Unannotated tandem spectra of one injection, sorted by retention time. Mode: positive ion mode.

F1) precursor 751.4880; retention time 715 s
strong (>30%): 397.202 632.477 476.270 465.743 428.961 459.180 600.893 619.853 604.906 702.044 253.050 608.307 707.461 214.125 293.891 487.400 717.480 439.296

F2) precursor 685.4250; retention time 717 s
strong (>30%): 685.415 669.549 515.349 89.061 133.085 268.882 285.081 485.167 591.207 224.103 293.079 96.927 580.953 405.736 459.282 343.316 261.141 639.344
medium (5-30%): 298.218 88.996 211.245 398.089 496.319 555.104 669.513 209.119 362.914 557.141

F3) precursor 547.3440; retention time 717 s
strong (>30%): 112.095 485.701 96.923 239.014 517.365 507.330 419.326 229.044 261.034 529.378 439.291 515.753 234.165 97.112 254.058 277.186 319.174 372.101

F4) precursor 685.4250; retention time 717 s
strong (>30%): 474.340 617.374 664.462 221.143 649.416 156.093 175.135 117.091 604.961 113.136 445.861 133.080 298.135 627.314 299.815 406.347 604.360 627.418 627.903 668.960

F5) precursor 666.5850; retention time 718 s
strong (>30%): 283.264 309.281 309.268 283.252
medium (5-30%): 157.100 585.354 266.150 278.913 115.075 621.356 310.284 602.540 635.402 526.474 293.210 310.263 331.194 426.252 368.818 284.275 272.185 75.044 289.996 312.311 505.385 631.525 170.079 301.153

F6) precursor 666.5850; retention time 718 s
strong (>30%): 283.260 283.276 309.288 106.070 329.212
medium (5-30%): 313.175 488.313 175.133 311.201 281.239 284.264 387.236 317.066 583.754 311.309 321.166 259.918 239.158 118.095 173.849 278.025 304.907 324.809 446.351 593.425 621.429 622.429 119.084

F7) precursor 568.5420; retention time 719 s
strong (>30%): 283.267 89.065 195.102 311.305 524.441 243.237 393.092 360.251 349.085 523.190 193.108 301.036 336.228
medium (5-30%): 167.087 340.351 174.042 529.309 59.049 175.133 248.876 311.282 551.283 279.193 279.203 285.284 425.345 67.057 276.199

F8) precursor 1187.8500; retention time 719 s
strong (>30%): 1043.856 414.196 1007.407 1068.985 986.265

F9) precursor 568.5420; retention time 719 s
strong (>30%): 312.334 284.299 284.289 410.252 311.300 311.291 263.247 175.134 240.947 425.070 163.088 59.047 312.306 367.174 312.318 381.297 420.813 428.204 133.086 209.089 259.223 484.459 111.109 165.930 287.231 291.113 298.370 299.134

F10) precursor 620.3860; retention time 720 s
strong (>30%): 577.388 204.015 561.250 133.103 385.803 460.248 574.389
medium (5-30%): 133.090 452.195 466.325 583.399 175.132 362.120 425.354 564.392 578.937 583.891

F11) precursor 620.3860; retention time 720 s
strong (>30%): 620.380
medium (5-30%): 584.413 106.974 101.060 158.968 578.339 526.496 579.327 382.250 583.897 184.076 156.043 250.173 250.905 377.168 391.206 584.368

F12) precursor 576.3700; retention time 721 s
strong (>30%): 576.362
medium (5-30%): 367.191 531.121 515.402 269.162 400.229 264.117 336.251 337.003 302.070 554.853 443.396 247.147 488.388 95.052 101.062 148.106 161.136 225.118 305.144 540.394 101.099 143.084 301.168 545.857 147.120 293.009 323.131

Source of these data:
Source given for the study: cover crops
Preparation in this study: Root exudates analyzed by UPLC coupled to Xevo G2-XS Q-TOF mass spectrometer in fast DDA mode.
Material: root exudate
Data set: CoverCrop RootExudates LCMS/MS DDA
MassIVE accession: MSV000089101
